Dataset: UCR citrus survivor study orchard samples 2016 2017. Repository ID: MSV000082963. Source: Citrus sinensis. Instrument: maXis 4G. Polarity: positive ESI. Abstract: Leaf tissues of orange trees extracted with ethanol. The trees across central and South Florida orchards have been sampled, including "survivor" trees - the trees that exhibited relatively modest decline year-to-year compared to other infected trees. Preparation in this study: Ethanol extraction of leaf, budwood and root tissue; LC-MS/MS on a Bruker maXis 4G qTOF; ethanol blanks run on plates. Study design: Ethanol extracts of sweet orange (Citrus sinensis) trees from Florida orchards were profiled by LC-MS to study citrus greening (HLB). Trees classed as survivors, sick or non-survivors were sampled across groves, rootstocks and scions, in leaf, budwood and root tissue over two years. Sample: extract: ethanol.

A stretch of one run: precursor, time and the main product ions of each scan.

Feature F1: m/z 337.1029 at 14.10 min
# INTENSE
337.1019
# MODERATE
90.9762, 135.0028, 161.0830, 167.9199, 172.9789, 200.9722, 206.8851, 210.9149, 216.9236, 233.1552, 248.1719, 274.9591, 289.1743

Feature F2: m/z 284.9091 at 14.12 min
# INTENSE
80.9469, 90.9750, 216.9249, 261.8925
# MODERATE
106.9534, 151.1493, 201.1133, 210.8871, 217.8942, 229.0733, 262.8993, 263.8889, 283.2464, 283.2800

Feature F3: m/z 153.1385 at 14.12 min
# INTENSE
153.1405
# MODERATE
111.0704, 112.0852, 113.0673, 134.0645, 135.9797
# FAINT
110.0688

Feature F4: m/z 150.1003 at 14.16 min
# INTENSE
80.9473, 82.9431, 150.1022
# MODERATE
80.9229, 80.9705, 84.0432, 123.0941

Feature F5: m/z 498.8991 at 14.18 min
# INTENSE
90.9754, 158.9627, 226.9506, 362.9369
# MODERATE
80.9451, 117.9612, 145.0839, 243.9379, 266.8427, 306.8969, 311.0041, 326.8786, 430.9625, 435.1976

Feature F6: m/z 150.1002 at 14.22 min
# INTENSE
80.9465, 150.1002
# MODERATE
82.9482, 91.0514, 95.0599, 110.0834, 133.0719, 134.1008, 135.0889, 139.0840

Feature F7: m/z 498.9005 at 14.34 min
# INTENSE
90.9762, 158.9646, 226.9519, 362.9289
# MODERATE
80.9467, 87.0433, 184.8650, 201.0837, 218.9841, 227.9517, 243.8586, 293.8784, 433.2729, 438.1126

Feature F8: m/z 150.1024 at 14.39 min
# INTENSE
80.9473, 134.0694, 150.0988
# MODERATE
90.9767, 109.0380, 109.0726, 110.0868, 111.0805, 123.0968

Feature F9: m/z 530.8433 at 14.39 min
# INTENSE
90.9751, 158.9646, 226.9515
# MODERATE
134.0698, 176.9586, 188.0254, 200.9619, 362.9212, 393.0183, 394.7932, 420.8270, 427.2642, 463.8964, 491.0400

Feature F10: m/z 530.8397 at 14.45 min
# INTENSE
90.9759, 158.9624, 226.9522
# MODERATE
80.9476, 120.9872, 162.9314, 190.8969, 228.0719, 362.9228, 504.9646, 527.9745
# FAINT
169.1589, 252.8960, 465.0886

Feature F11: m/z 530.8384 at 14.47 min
# INTENSE
90.9761, 158.9624, 226.9505
# MODERATE
94.0244, 227.9604, 249.1385, 294.9356, 362.9371, 442.0036, 465.0323, 526.7962, 527.9561
# FAINT
140.0697, 277.1300

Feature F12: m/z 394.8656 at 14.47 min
# INTENSE
90.9774, 158.9636, 226.9500, 393.2125
# MODERATE
184.8900, 188.9764, 191.9236, 192.9060, 224.9281, 227.9553, 231.9268, 325.2397, 337.0980, 365.0680

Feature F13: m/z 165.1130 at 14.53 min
# INTENSE
124.0839, 165.1102
# MODERATE
83.0572, 84.0550, 104.9437, 108.0439, 119.9719, 123.0725, 125.0741, 134.0936, 135.9700, 147.0945, 148.0774
# FAINT
107.0819

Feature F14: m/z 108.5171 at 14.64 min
# INTENSE
87.0075, 88.0039, 97.0098, 98.0131, 106.0469, 107.0162

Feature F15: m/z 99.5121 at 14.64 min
# INTENSE
88.0054, 97.0091
# MODERATE
87.0036, 89.0015, 98.0076
# FAINT
74.9373, 80.0009, 92.9466

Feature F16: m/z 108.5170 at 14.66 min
# INTENSE
98.0135
# MODERATE
87.0033, 96.0097, 97.0088, 106.0174
# FAINT
88.0025, 89.0109, 101.0137, 104.0183, 105.0156

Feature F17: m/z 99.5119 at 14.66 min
# INTENSE
88.0041, 97.0090
# MODERATE
96.0100, 98.0067
# FAINT
78.9967, 87.0059

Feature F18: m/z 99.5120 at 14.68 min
# INTENSE
88.0029, 97.0094
# MODERATE
74.9364, 87.0057, 89.0023, 96.0081, 98.0093
# FAINT
88.0223, 97.0347

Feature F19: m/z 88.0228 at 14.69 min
# INTENSE
76.9353, 79.0030, 82.9460, 86.0055

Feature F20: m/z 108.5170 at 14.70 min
# INTENSE
87.0043, 96.0090
# MODERATE
78.0013, 90.9459, 97.0083, 98.0124, 99.0133, 99.9476, 104.0359
# FAINT
81.9366, 88.9865, 98.8765, 102.0512, 107.0166

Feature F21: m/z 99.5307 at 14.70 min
# INTENSE
88.0035, 96.0081, 97.0094, 98.0070
# MODERATE
74.9398, 87.0037, 88.0236, 90.9476, 97.0695
# FAINT
79.0020, 79.9944, 92.9444

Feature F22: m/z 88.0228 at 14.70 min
# INTENSE
86.0051

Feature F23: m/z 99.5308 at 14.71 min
# INTENSE
87.0030, 88.0062, 96.0086, 97.0093
# MODERATE
77.9839, 77.9991, 78.9968, 79.0168, 80.9736, 88.0255, 89.0038, 90.9457, 96.0651, 97.0290

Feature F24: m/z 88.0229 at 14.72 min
# INTENSE
77.9978, 86.0059
# MODERATE
88.0236

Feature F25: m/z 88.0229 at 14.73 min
# INTENSE
77.9980, 85.0092, 86.0059

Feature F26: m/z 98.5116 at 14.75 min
# INTENSE
87.0035, 96.0085
# MODERATE
77.9985, 86.0063, 88.0040, 90.9464, 95.0095
# FAINT
97.0073

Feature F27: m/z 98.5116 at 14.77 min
# INTENSE
87.0038, 96.0090
# MODERATE
86.0061, 90.9471
# FAINT
82.9963, 95.0101

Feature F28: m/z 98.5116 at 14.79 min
# INTENSE
87.0036, 96.0085
# MODERATE
77.9985
# FAINT
88.0037, 97.0101

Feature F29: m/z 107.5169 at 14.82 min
# INTENSE
86.0058, 95.0124
# MODERATE
87.0050, 88.0217, 89.9477, 96.0079, 97.0135, 97.9507, 100.9000, 101.0199, 104.0214, 105.0132

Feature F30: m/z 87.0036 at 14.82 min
# INTENSE
86.0065, 87.0038
# MODERATE
86.0335, 86.9564

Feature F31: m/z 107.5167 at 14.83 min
# INTENSE
86.0069, 95.0102
# MODERATE
76.9988, 78.9953, 81.9991, 87.0038, 96.0103
# FAINT
90.9462, 98.0060

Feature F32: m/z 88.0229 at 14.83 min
# INTENSE
77.9996, 86.0069
# MODERATE
77.0001, 77.9818, 84.8770

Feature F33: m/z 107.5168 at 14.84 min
# INTENSE
86.0059, 95.0108, 96.0028, 102.0285
# MODERATE
88.0029, 88.9529, 93.0131, 95.0284, 97.0028, 98.0032, 99.9486, 104.0157, 105.0177

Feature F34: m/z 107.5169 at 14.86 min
# INTENSE
86.0073, 95.0107, 96.0085, 104.0376
# MODERATE
85.9466, 89.0338, 97.0044, 98.0145, 104.0151, 105.0297, 106.0101

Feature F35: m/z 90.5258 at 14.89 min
# INTENSE
87.0038
# MODERATE
88.0224
# FAINT
77.9994, 88.0051

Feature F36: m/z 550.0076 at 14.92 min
# INTENSE
526.9901, 527.4954
# MODERATE
113.9647, 115.9615, 133.9685, 151.9727, 245.9507, 299.9260, 454.9290, 497.2420, 527.9886, 536.9926, 538.5020, 538.9937

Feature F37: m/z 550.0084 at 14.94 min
# INTENSE
115.9592, 526.9929, 527.4899
# MODERATE
133.9695, 247.9365, 525.9941, 527.9993, 537.0031, 538.4630, 538.5031
# FAINT
131.9736, 151.9815, 433.9407, 526.4916

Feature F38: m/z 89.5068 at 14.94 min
# INTENSE
87.0042
# MODERATE
77.9990, 86.0070

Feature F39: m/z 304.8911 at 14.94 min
# INTENSE
173.8718, 208.8850, 253.8784, 259.0955, 263.9070, 276.8940, 281.8752, 282.8839
# MODERATE
197.8947, 235.8727, 251.8884, 254.8912, 264.8731, 280.8643

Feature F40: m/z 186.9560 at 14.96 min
# INTENSE
90.9470, 107.9509, 117.9808, 118.9410, 118.9700, 119.9510, 128.9499, 145.9291, 163.9398, 179.9599, 181.9475
# MODERATE
105.9348, 153.9574, 173.9667

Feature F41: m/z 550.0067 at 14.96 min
# INTENSE
526.9922, 538.5028, 539.0058
# MODERATE
166.9408, 321.9273, 427.7482, 462.4612, 472.5327, 489.9826, 499.1531, 503.0551, 527.4881, 539.5040, 540.7252

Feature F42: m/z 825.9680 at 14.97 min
# INTENSE
825.9659
# MODERATE
185.9482, 272.9428, 284.8975, 307.9076, 337.9025, 447.9133, 561.9238, 581.9377, 693.9425, 711.9597, 777.9312, 807.0330, 821.9862

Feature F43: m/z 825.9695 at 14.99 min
# INTENSE
263.9010, 825.9594
# MODERATE
175.9897, 226.9955, 286.8912, 335.9079, 337.9001, 469.9178, 581.9481, 582.9338, 683.1135, 693.9610, 746.3919, 822.0088

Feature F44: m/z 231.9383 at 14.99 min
# INTENSE
206.9433, 226.9554, 230.0892
# MODERATE
91.0572, 122.9612, 132.0610, 146.0695, 154.0717, 168.9272, 178.9172, 192.9079, 207.9552, 213.9126, 227.9643

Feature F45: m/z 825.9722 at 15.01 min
# INTENSE
825.9615
# MODERATE
245.9391, 261.9056, 263.9010, 263.9201, 265.8954, 337.8968, 357.9086, 450.8991, 467.9161, 469.9159, 581.9291, 693.9492, 711.9545

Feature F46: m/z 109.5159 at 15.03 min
# INTENSE
87.0048, 96.0097, 99.9483
# MODERATE
77.9992, 86.0054, 88.9530, 90.9483, 97.0088, 98.0073, 99.0153, 106.0173
# FAINT
88.0063, 97.9529, 107.0119
